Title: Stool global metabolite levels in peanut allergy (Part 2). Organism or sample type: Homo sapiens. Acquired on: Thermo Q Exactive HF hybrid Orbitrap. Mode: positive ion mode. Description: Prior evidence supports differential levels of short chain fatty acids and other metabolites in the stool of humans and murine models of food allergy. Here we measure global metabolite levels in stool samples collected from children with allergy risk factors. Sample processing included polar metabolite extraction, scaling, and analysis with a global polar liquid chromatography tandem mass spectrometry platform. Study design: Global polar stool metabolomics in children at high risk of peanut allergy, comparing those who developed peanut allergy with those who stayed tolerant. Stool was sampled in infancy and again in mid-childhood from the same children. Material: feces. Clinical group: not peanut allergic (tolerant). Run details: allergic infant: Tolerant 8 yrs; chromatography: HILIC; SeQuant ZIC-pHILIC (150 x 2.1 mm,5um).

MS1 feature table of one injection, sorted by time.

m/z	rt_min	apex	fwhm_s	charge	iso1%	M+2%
251.1037	5.32	3.5e5	39	-	-	-
213.0873	5.32	2.6e5	20	-	-	-
146.0603	5.32	2.3e5	5	-	-	-
223.1196	5.32	2.2e5	25	-	-	-
288.1437	5.32	2.2e5	32	-	-	-
224.1291	5.32	1.8e5	41	-	-	-
308.1253	5.32	1.5e5	22	-	-	-
268.1660	5.32	1.4e5	58	-	-	-
272.1252	5.32	1.4e5	21	-	-	-
276.1340	5.32	1.4e5	55	-	-	-
262.1645	5.32	1.4e5	36	-	-	-
336.2266	5.35	4.8e5	34	1	25	-
124.0144	5.35	3.9e5	10	-	-	-
170.0927	5.35	3.2e5	42	-	-	-
132.1023	5.35	2.9e5	39	-	-	-
237.0982	5.35	2.7e5	20	-	-	-
283.1067	5.35	2.5e5	18	-	-	-
246.1341	5.35	2.1e5	31	-	-	-
304.1880	5.35	2.0e5	40	-	-	-
223.1441	5.35	1.8e5	34	-	-	-
335.1616	5.35	1.5e5	30	-	-	-
338.1699	5.35	1.3e5	106	-	-	-
252.1098	5.37	7.1e5	10	-	-	-
206.0927	5.37	5.9e5	27	-	-	-
298.1273	5.37	5.8e5	28	-	-	-
273.2161	5.37	5.5e5	8	-	-	-
226.0712	5.37	5.1e5	25	-	-	-
241.1184	5.37	4.8e5	35	-	-	-
166.0727	5.37	4.0e5	20	-	-	-
364.2677	5.37	3.3e5	17	-	-	-
282.1436	5.37	3.2e5	55	-	-	-
234.0870	5.37	2.7e5	29	-	-	-
235.1196	5.37	2.5e5	20	-	-	-
235.1087	5.37	2.4e5	42	-	-	-
281.1122	5.37	2.1e5	32	-	-	-
247.1118	5.37	1.9e5	10	-	-	-
347.2418	5.37	1.8e5	21	-	-	-
222.0881	5.37	1.7e5	20	-	-	-
473.2508	5.37	1.7e5	24	-	-	-
228.0866	5.37	1.7e5	21	-	-	-
227.1216	5.37	1.7e5	30	-	-	-
249.1693	5.37	1.6e5	25	-	-	-
324.1567	5.37	1.6e5	8	-	-	-
231.0848	5.37	1.5e5	15	-	-	-
326.1694	5.37	1.4e5	61	-	-	-
237.1596	5.37	1.3e5	60	-	-	-
280.1181	5.37	1.3e5	56	-	-	-
140.0710	5.39	5.2e5	29	-	-	-
336.2295	5.39	5.1e5	34	-	-	-
234.1344	5.39	2.6e5	65	-	-	-
311.1586	5.39	1.9e5	98	-	-	-
299.1730	5.39	1.9e5	21	-	-	-
221.0958	5.39	1.8e5	16	-	-	-
318.0958	5.39	1.7e5	17	-	-	-
258.1343	5.39	1.6e5	24	-	-	-
195.1233	5.39	1.6e5	22	-	-	-
189.0873	5.39	1.5e5	22	-	-	-
296.1123	5.39	1.3e5	32	-	-	-
124.0650	5.42	5.1e5	11	-	-	-
239.1034	5.42	4.3e5	43	-	-	-
112.0762	5.42	3.5e5	25	-	-	-
165.0663	5.42	3.4e5	21	-	-	-
166.0866	5.42	3.4e5	57	-	-	-
225.0871	5.42	3.1e5	38	-	-	-
209.1286	5.42	2.1e5	18	-	-	-
238.1439	5.42	1.4e5	21	-	-	-
472.2426	5.44	8.4e5	24	1	21	-
238.1074	5.44	8.2e5	14	1	13	-
124.0150	5.44	5.2e5	14	-	-	-
231.1065	5.44	4.4e5	10	-	-	-
327.1535	5.44	4.2e5	31	-	-	-
294.1435	5.44	2.9e5	60	-	-	-
181.0975	5.44	2.4e5	18	-	-	-
321.1428	5.44	2.4e5	62	-	-	-
263.1402	5.44	2.0e5	57	-	-	-
309.1431	5.44	1.9e5	56	-	-	-
321.2160	5.44	1.9e5	21	-	-	-
212.1114	5.44	1.8e5	9	-	-	-
311.1615	5.44	1.7e5	119	-	-	-
243.0982	5.44	1.7e5	38	-	-	-
293.1593	5.44	1.7e5	25	-	-	-
206.1026	5.44	1.6e5	11	-	-	-
200.1284	5.44	1.5e5	98	-	-	-
198.1240	5.44	1.3e5	27	-	-	-
201.1124	5.44	1.3e5	24	-	-	-
315.1544	5.44	1.3e5	52	-	-	-
273.2170	5.46	5.7e5	34	-	-	-
181.0723	5.46	3.8e5	24	-	-	-
241.1554	5.46	3.7e5	37	-	-	-
301.1762	5.46	3.2e5	30	-	-	-
240.1223	5.46	2.9e5	53	-	-	-
234.0884	5.46	2.7e5	12	-	-	-
230.1585	5.46	2.5e5	34	-	-	-
168.0852	5.46	2.3e5	26	-	-	-
195.0768	5.46	2.2e5	34	-	-	-
253.1549	5.46	2.2e5	27	-	-	-
146.9808	5.46	1.6e5	43	-	-	-
280.1187	5.46	1.6e5	18	-	-	-
315.1907	5.46	1.6e5	44	-	-	-
300.1445	5.46	1.4e5	57	-	-	-
472.2464	5.49	7.1e5	25	1	25	-
256.1181	5.49	4.4e5	40	-	-	-
232.1178	5.49	3.5e5	32	-	-	-
212.1031	5.49	2.7e5	21	-	-	-
203.1839	5.49	2.6e5	11	-	-	-
321.1461	5.49	2.3e5	59	-	-	-
299.1703	5.49	2.3e5	35	-	-	-
241.0894	5.49	2.3e5	10	-	-	-
217.0641	5.49	1.9e5	31	-	-	-
139.0181	5.49	1.7e5	33	-	-	-
365.1475	5.49	1.7e5	14	-	-	-
172.1083	5.49	1.4e5	22	-	-	-
308.1233	5.49	1.4e5	45	-	-	-
296.1135	5.49	1.4e5	43	-	-	-
257.1502	5.51	5.0e5	28	-	-	-
240.1240	5.51	3.0e5	60	-	-	-
277.1102	5.51	2.3e5	34	-	-	-
221.1033	5.51	1.7e5	21	-	-	-
319.1303	5.51	1.4e5	16	-	-	-
130.0867	5.53	5.1e5	26	-	-	-
298.1296	5.53	4.4e5	36	1	23	-
260.1484	5.53	3.3e5	32	-	-	-
239.1388	5.53	3.0e5	35	-	-	-
285.1800	5.53	2.3e5	50	-	-	-
238.0896	5.53	2.2e5	22	-	-	-
365.1441	5.53	2.0e5	29	-	-	-
228.0868	5.53	1.8e5	14	-	-	-
283.1768	5.53	1.5e5	27	-	-	-
194.0840	5.53	1.5e5	8	-	-	-
354.2839	5.53	1.4e5	21	-	-	-
274.2207	5.53	1.4e5	24	-	-	-
242.1128	5.56	5.1e5	32	-	-	-
146.0604	5.56	5.1e5	22	-	-	-
257.1496	5.56	5.0e5	35	-	-	-
213.1238	5.56	4.9e5	16	-	-	-
327.1565	5.56	4.8e5	25	-	-	-
241.1540	5.56	3.6e5	26	-	-	-
269.1485	5.56	3.3e5	58	-	-	-
126.0554	5.56	3.3e5	31	-	-	-
199.0828	5.56	3.2e5	15	-	-	-
284.1616	5.56	3.0e5	40	-	-	-
218.1025	5.56	2.7e5	10	-	-	-
222.0801	5.56	2.6e5	11	-	-	-
86.0608	5.56	2.5e5	17	-	-	-
209.0924	5.56	2.0e5	26	-	-	-
125.0369	5.56	1.9e5	15	-	-	-
331.1994	5.56	1.8e5	39	-	-	-
339.1929	5.56	1.7e5	40	-	-	-
174.0588	5.56	1.6e5	16	-	-	-
274.1769	5.56	1.5e5	45	-	-	-
247.1193	5.56	1.5e5	12	-	-	-
293.1623	5.56	1.5e5	25	-	-	-
310.1281	5.56	1.4e5	63	-	-	-
174.0553	5.56	1.3e5	18	-	-	-
248.1491	5.58	7.2e5	38	-	-	-
216.1234	5.58	5.0e5	32	-	-	-
377.1473	5.58	3.9e5	27	-	-	-
150.0554	5.58	3.7e5	15	-	-	-
218.1390	5.58	3.6e5	44	-	-	-
279.1328	5.58	3.6e5	41	-	-	-
144.9826	5.58	3.3e5	33	-	-	-
260.1505	5.58	2.9e5	25	-	-	-
135.1019	5.58	2.7e5	18	-	-	-
164.1074	5.58	2.3e5	28	-	-	-
231.0980	5.58	2.1e5	21	-	-	-
234.1540	5.58	1.8e5	21	-	-	-
217.0649	5.58	1.7e5	21	-	-	-
271.1656	5.58	1.7e5	76	-	-	-
207.0849	5.58	1.6e5	18	-	-	-
209.1022	5.58	1.4e5	16	-	-	-
249.1703	5.58	1.4e5	22	-	-	-
243.1344	5.60	7.7e5	36	-	-	-
124.0152	5.60	4.2e5	7	-	-	-
86.0606	5.60	2.9e5	19	-	-	-
284.1593	5.60	2.6e5	38	-	-	-
138.0554	5.60	2.2e5	45	-	-	-
339.1899	5.60	1.6e5	18	-	-	-
349.1774	5.60	1.5e5	23	-	-	-
191.1474	5.60	1.4e5	24	-	-	-
183.1019	5.60	1.3e5	36	-	-	-
239.1126	5.62	3.7e5	7	-	-	-
199.0830	5.62	2.9e5	13	-	-	-
137.0711	5.62	2.3e5	16	-	-	-
338.1722	5.62	1.4e5	50	-	-	-
254.1135	5.62	1.3e5	57	-	-	-
242.1142	5.64	4.7e5	15	-	-	-
279.1353	5.64	4.4e5	69	-	-	-
285.1821	5.64	2.2e5	45	-	-	-
139.0183	5.64	2.1e5	10	-	-	-
223.1444	5.64	2.0e5	44	-	-	-
331.1959	5.64	1.8e5	37	-	-	-
224.1400	5.64	1.6e5	9	-	-	-
248.1501	5.67	7.2e5	23	-	-	-
273.2182	5.67	5.9e5	24	-	-	-
169.1088	5.67	5.4e5	24	-	-	-
377.1438	5.67	3.9e5	33	-	-	-
214.0713	5.67	3.2e5	21	-	-	-
181.0974	5.67	2.6e5	23	-	-	-
222.0799	5.67	2.5e5	14	-	-	-
224.1038	5.67	2.5e5	22	-	-	-
231.1066	5.67	2.3e5	8	-	-	-
240.1017	5.67	1.8e5	27	-	-	-
237.1608	5.67	1.4e5	29	-	-	-
297.1907	5.67	1.3e5	34	-	-	-
104.0712	5.69	7.0e5	17	-	-	-
227.1029	5.69	5.6e5	45	-	-	-
238.1193	5.69	5.2e5	22	-	-	-
187.0605	5.69	4.0e5	30	-	-	-
239.1398	5.69	3.5e5	34	-	-	-
115.0871	5.69	3.0e5	18	-	-	-
198.0958	5.69	1.7e5	31	-	-	-
207.0768	5.69	1.3e5	39	-	-	-
98.0607	5.69	1.3e5	57	-	-	-
255.1332	5.71	9.0e5	35	-	-	-
243.1348	5.71	6.0e5	14	-	-	-
223.1081	5.71	4.9e5	40	-	-	-
150.0918	5.71	4.6e5	29	-	-	-
269.1508	5.71	3.2e5	50	-	-	-
213.1236	5.71	2.9e5	27	-	-	-
118.0867	5.71	2.9e5	15	-	-	-
216.1236	5.71	2.7e5	24	-	-	-
111.0446	5.71	2.0e5	27	-	-	-
326.1724	5.71	1.7e5	25	-	-	-
166.0869	5.71	1.6e5	19	-	-	-
230.1590	5.71	1.5e5	22	-	-	-
246.0974	5.71	1.5e5	16	-	-	-
306.1435	5.71	1.4e5	79	-	-	-
152.0346	5.74	7.2e5	19	-	-	-
238.1184	5.74	5.1e5	39	-	-	-
225.0877	5.74	4.3e5	24	-	-	-
214.1080	5.74	3.5e5	25	-	-	-
177.1238	5.74	3.3e5	26	-	-	-
313.1378	5.74	2.6e5	35	-	-	-
132.1023	5.74	2.2e5	32	-	-	-
202.1443	5.74	1.8e5	47	-	-	-
138.0666	5.74	1.5e5	22	-	-	-
287.0697	5.74	1.4e5	17	-	-	-
208.1006	5.76	4.4e5	30	1	26	-
231.1336	5.76	4.3e5	38	-	-	-
256.1180	5.76	4.3e5	42	-	-	-
198.0879	5.76	4.2e5	25	-	-	-
260.1596	5.76	4.2e5	12	-	-	-
218.1024	5.76	3.3e5	9	-	-	-
124.0761	5.76	2.8e5	21	-	-	-
221.0958	5.76	2.7e5	30	-	-	-
240.1029	5.76	1.8e5	19	-	-	-
160.0607	5.76	1.6e5	27	-	-	-
123.0558	5.76	1.6e5	14	-	-	-
315.1931	5.76	1.4e5	29	-	-	-
226.0712	5.76	1.3e5	24	-	-	-
255.1345	5.79	8.4e5	19	-	-	-
178.0900	5.79	5.4e5	23	-	-	-
221.0961	5.79	2.5e5	21	-	-	-
181.0976	5.79	2.5e5	46	-	-	-
238.0698	5.79	1.8e5	24	-	-	-
214.0537	5.79	1.7e5	12	-	-	-
238.0721	5.79	1.5e5	19	-	-	-
335.1706	5.79	1.4e5	26	-	-	-
210.1129	5.81	5.1e5	23	-	-	-
269.1618	5.81	4.8e5	27	-	-	-
238.1082	5.81	4.4e5	10	-	-	-
240.1353	5.81	1.8e5	28	-	-	-
198.1339	5.81	1.3e5	24	-	-	-
231.1341	5.83	5.6e5	35	-	-	-
269.1598	5.83	5.0e5	37	-	-	-
143.0820	5.83	3.8e5	20	-	-	-
240.0871	5.83	3.6e5	10	-	-	-
181.1074	5.83	3.6e5	17	-	-	-
313.1408	5.83	3.4e5	26	-	-	-
137.0714	5.83	2.4e5	20	-	-	-
171.0849	5.83	2.1e5	34	-	-	-
214.1021	5.83	2.1e5	9	-	-	-
120.0659	5.83	2.0e5	20	-	-	-
70.0659	5.83	1.9e5	26	-	-	-
150.0778	5.83	1.8e5	17	-	-	-
349.1744	5.83	1.7e5	69	-	-	-
168.0771	5.83	1.4e5	13	-	-	-
233.1288	5.86	8.3e5	23	-	-	-
264.0909	5.86	6.1e5	23	-	-	-
264.0892	5.86	5.6e5	26	-	-	-
307.2030	5.86	3.7e5	16	-	-	-
239.1389	5.86	3.2e5	29	-	-	-
214.1186	5.86	1.8e5	15	-	-	-
286.1773	5.86	1.7e5	47	-	-	-
182.1180	5.86	1.6e5	23	-	-	-
300.1442	5.86	1.6e5	19	-	-	-
256.1382	5.86	1.5e5	51	-	-	-
382.2182	5.86	1.5e5	30	-	-	-
320.1807	5.86	1.3e5	37	-	-	-
335.1726	5.86	1.3e5	26	-	-	-
270.1440	5.88	6.4e5	40	-	-	-
184.0610	5.88	4.5e5	27	-	-	-
201.0874	5.88	3.2e5	23	-	-	-
232.1183	5.88	3.2e5	44	-	-	-
222.0803	5.88	2.8e5	15	-	-	-
287.2091	5.88	2.7e5	29	-	-	-
175.0605	5.88	2.3e5	20	-	-	-
114.0553	5.88	2.2e5	20	-	-	-
339.1563	5.88	2.2e5	42	-	-	-
208.1008	5.88	2.0e5	9	-	-	-
250.0944	5.88	1.9e5	20	-	-	-
319.1284	5.88	1.9e5	32	-	-	-
382.2138	5.88	1.7e5	30	-	-	-
279.1462	5.88	1.3e5	21	-	-	-
261.0961	5.88	1.3e5	30	-	-	-
270.1456	5.91	8.6e5	34	1	13	-
253.1187	5.91	6.2e5	19	1	20	-
174.1492	5.91	5.9e5	25	-	-	-
259.2011	5.91	4.3e5	6	-	-	-
270.0960	5.91	1.4e5	20	-	-	-
150.0781	5.91	1.3e5	9	-	-	-
187.1081	5.94	6.4e5	30	-	-	-
184.0606	5.94	3.3e5	24	-	-	-
307.2002	5.94	3.1e5	42	-	-	-
256.1189	5.94	3.1e5	26	-	-	-
191.1110	5.94	2.8e5	48	-	-	-
212.1036	5.94	2.6e5	14	-	-	-
148.0431	5.94	1.9e5	23	-	-	-
126.0553	5.94	1.9e5	31	-	-	-
319.1309	5.94	1.8e5	24	-	-	-
286.1747	5.94	1.7e5	47	-	-	-
140.0710	5.94	1.5e5	11	-	-	-
245.0590	5.94	1.5e5	7	-	-	-
329.1691	5.94	1.5e5	47	-	-	-
167.0567	5.96	7.3e5	16	-	-	-
231.1344	5.96	4.9e5	29	-	-	-
248.1122	5.96	4.1e5	29	-	-	-
287.2063	5.96	3.2e5	23	-	-	-
152.0711	5.96	3.2e5	29	-	-	-
259.1665	5.96	2.0e5	41	-	-	-
310.1380	5.96	2.0e5	62	-	-	-
214.1188	5.96	1.9e5	24	-	-	-
366.1533	5.96	1.7e5	29	-	-	-
253.1183	5.98	5.3e5	14	1	27	-
276.1454	5.98	1.9e5	45	-	-	-
314.2089	5.98	1.3e5	35	-	-	-
161.1005	6.03	7.4e5	27	-	-	-
118.0867	6.03	4.0e5	29	-	-	-
250.0928	6.03	2.5e5	27	-	-	-
210.1132	6.03	2.3e5	11	-	-	-
329.1721	6.03	1.7e5	49	-	-	-
143.0707	6.03	1.5e5	21	-	-	-
466.1962	6.03	1.4e5	14	-	-	-
309.1459	6.03	1.3e5	13	-	-	-
204.0870	6.05	7.8e5	23	-	-	-
208.0643	6.05	7.4e5	23	-	-	-
322.2110	6.05	5.4e5	34	-	-	-
190.0501	6.05	5.4e5	23	-	-	-
162.0764	6.05	4.4e5	30	-	-	-
229.1551	6.05	3.5e5	24	-	-	-
336.1538	6.05	3.1e5	30	-	-	-
426.2084	6.05	3.0e5	34	-	-	-
305.1845	6.05	2.9e5	38	1	33	-
280.1281	6.05	2.6e5	38	-	-	-
225.0873	6.05	2.3e5	24	-	-	-
268.1302	6.05	1.3e5	10	-	-	-
305.1874	6.07	3.2e5	40	1	30	-
336.1567	6.07	3.2e5	24	-	-	-
289.1170	6.07	3.1e5	15	-	-	-
280.1302	6.07	3.0e5	39	-	-	-
115.0758	6.07	2.3e5	30	-	-	-
202.1809	6.07	2.1e5	13	-	-	-
466.1921	6.07	1.8e5	36	-	-	-
220.1373	6.07	1.8e5	23	-	-	-
207.1132	6.07	1.7e5	30	-	-	-
244.0962	6.07	1.7e5	28	-	-	-
234.0975	6.07	1.5e5	52	-	-	-
288.1222	6.07	1.5e5	30	-	-	-
157.0975	6.10	5.2e5	37	-	-	-
236.0914	6.10	2.2e5	49	-	-	-
230.1219	6.13	4.5e5	24	-	-	-
245.0589	6.13	3.7e5	25	-	-	-
265.1462	6.13	3.3e5	33	-	-	-
88.0222	6.13	2.4e5	15	-	-	-
190.0900	6.13	2.2e5	27	-	-	-
139.0181	6.13	1.8e5	20	-	-	-
314.2059	6.13	1.7e5	36	-	-	-
366.1564	6.13	1.7e5	23	-	-	-
342.1536	6.13	1.6e5	27	-	-	-
188.0800	6.13	1.5e5	17	-	-	-
248.1035	6.13	1.4e5	10	-	-	-
252.0977	6.13	1.4e5	40	-	-	-
170.0927	6.13	1.4e5	33	-	-	-
274.1281	6.13	1.4e5	73	-	-	-
351.1546	6.13	1.3e5	50	-	-	-
322.2138	6.15	5.3e5	29	1	22	-
161.1369	6.15	4.5e5	23	-	-	-
289.1188	6.15	4.2e5	23	-	-	-
170.0564	6.15	4.0e5	13	-	-	-
176.0380	6.15	3.1e5	27	-	-	-
142.0868	6.15	2.9e5	11	-	-	-
426.2034	6.15	2.9e5	33	1	28	-
276.1428	6.15	2.5e5	32	-	-	-
255.0963	6.15	2.4e5	27	-	-	-
115.0760	6.15	2.4e5	14	-	-	-
224.1403	6.15	2.1e5	14	-	-	-
259.1643	6.15	2.0e5	51	-	-	-
201.0956	6.15	2.0e5	35	-	-	-
216.1426	6.15	1.9e5	30	-	-	-
141.0661	6.15	1.9e5	24	-	-	-
